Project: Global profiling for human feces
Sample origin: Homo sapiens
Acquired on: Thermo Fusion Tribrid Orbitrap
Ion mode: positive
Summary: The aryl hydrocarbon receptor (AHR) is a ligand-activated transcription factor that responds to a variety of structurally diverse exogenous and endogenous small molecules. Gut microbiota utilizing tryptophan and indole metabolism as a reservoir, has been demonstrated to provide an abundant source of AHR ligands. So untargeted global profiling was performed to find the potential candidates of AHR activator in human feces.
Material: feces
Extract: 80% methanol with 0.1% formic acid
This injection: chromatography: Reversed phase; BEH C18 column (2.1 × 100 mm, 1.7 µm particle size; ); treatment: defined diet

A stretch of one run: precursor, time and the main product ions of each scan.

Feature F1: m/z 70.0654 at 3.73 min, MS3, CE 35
mz[50.6217]=5; mz[54.1834]=5; mz[57.6183]=6; mz[61.5008]=5; mz[70.0652]=100

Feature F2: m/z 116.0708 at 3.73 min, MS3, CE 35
mz[57.2223]=100; mz[66.9184]=100

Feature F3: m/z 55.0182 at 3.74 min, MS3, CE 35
mz[50.3121]=82; mz[52.5531]=99; mz[52.5813]=100; mz[52.8597]=78

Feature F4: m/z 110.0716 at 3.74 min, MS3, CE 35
mz[50.1920]=6; mz[56.0497]=39; mz[81.0450]=8; mz[82.0529]=8; mz[83.0606]=100; mz[93.0450]=48; mz[110.0710]=37

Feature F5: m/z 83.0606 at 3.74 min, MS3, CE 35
mz[51.8019]=52; mz[56.0497]=90; mz[83.0606]=100

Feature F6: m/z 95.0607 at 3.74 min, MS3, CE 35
mz[62.4944]=36; mz[68.0496]=55; mz[95.0607]=100

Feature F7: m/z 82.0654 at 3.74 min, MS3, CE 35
mz[55.0546]=82; mz[82.0652]=100

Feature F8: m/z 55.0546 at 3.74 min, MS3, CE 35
mz[50.4640]=89; mz[52.2070]=100

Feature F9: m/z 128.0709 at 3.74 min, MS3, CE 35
mz[58.5481]=100

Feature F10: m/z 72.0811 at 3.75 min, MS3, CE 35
mz[53.0390]=7; mz[55.0545]=100; mz[56.0497]=19; mz[57.0576]=71; mz[72.0809]=22

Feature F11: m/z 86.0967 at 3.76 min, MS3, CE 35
mz[50.4944]=90; mz[51.0054]=88; mz[51.6540]=66; mz[52.0447]=74; mz[54.9898]=92; mz[56.9226]=65; mz[60.0809]=76; mz[63.4858]=77; mz[63.8091]=100; mz[64.7715]=98; mz[67.0003]=66; mz[67.3633]=70; mz[71.3700]=88; mz[71.7214]=75; mz[73.3741]=86; mz[79.8019]=77; mz[80.4361]=82; mz[83.4529]=82

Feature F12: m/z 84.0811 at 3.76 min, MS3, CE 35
mz[55.0548]=5; mz[56.0497]=37; mz[67.0548]=2; mz[80.6704]=2; mz[82.0655]=8; mz[84.0809]=100

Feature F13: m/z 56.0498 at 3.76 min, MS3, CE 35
mz[53.3453]=98; mz[53.9080]=100

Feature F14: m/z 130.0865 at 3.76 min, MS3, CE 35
mz[87.8352]=100; mz[89.5254]=73

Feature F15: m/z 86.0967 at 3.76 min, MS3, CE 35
mz[59.9679]=69; mz[86.0969]=100

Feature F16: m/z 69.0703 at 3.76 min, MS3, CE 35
mz[50.7066]=70; mz[51.3803]=85; mz[54.2770]=72; mz[54.6372]=88; mz[56.4734]=76; mz[57.2196]=82; mz[58.3896]=73; mz[59.0320]=71; mz[63.9030]=83; mz[64.7833]=82; mz[66.0946]=100; mz[66.4303]=87; mz[66.8703]=85; mz[67.5476]=79

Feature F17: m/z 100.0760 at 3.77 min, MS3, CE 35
mz[55.0545]=10; mz[56.0495]=42; mz[66.2705]=7; mz[82.0653]=8; mz[100.0761]=100

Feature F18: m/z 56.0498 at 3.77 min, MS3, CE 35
mz[50.7875]=21; mz[51.5830]=22; mz[53.6260]=22; mz[53.6891]=24; mz[53.9579]=24; mz[56.0498]=100

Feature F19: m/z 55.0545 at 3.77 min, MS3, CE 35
mz[54.7393]=100

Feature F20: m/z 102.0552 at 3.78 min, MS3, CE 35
mz[56.0496]=100; mz[58.0082]=12; mz[58.0653]=74; mz[74.0606]=41; mz[102.0551]=66

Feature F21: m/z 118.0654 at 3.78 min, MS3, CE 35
mz[91.0543]=90; mz[95.8188]=5; mz[118.0652]=100

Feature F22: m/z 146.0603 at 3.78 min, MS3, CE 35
mz[91.0542]=40; mz[117.0574]=10; mz[118.0652]=100

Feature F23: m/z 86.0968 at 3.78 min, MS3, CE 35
mz[66.4213]=16; mz[86.0971]=100

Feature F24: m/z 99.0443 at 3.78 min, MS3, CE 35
mz[51.0718]=100

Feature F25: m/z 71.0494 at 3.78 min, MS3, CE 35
mz[50.7392]=67; mz[51.0753]=100; mz[52.8220]=84; mz[58.5857]=72; mz[59.1511]=74; mz[61.2038]=82; mz[61.5018]=75; mz[67.4430]=85; mz[67.5381]=82; mz[68.8515]=69

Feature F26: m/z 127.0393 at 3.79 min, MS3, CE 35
mz[53.0390]=9; mz[70.2763]=3; mz[108.1248]=2; mz[109.0289]=8; mz[124.3319]=2; mz[127.0391]=100

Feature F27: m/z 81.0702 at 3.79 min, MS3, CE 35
mz[50.6720]=22; mz[52.4265]=24; mz[53.0390]=100; mz[79.0545]=49; mz[81.0702]=52

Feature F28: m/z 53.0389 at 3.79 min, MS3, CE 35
mz[51.0233]=100; mz[53.0390]=64

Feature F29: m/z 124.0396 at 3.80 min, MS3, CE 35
mz[78.0343]=24; mz[80.0496]=52; mz[96.0448]=12; mz[96.7348]=5; mz[105.0023]=5; mz[124.0395]=100

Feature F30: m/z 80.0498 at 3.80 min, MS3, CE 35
mz[53.0389]=17; mz[80.0497]=100
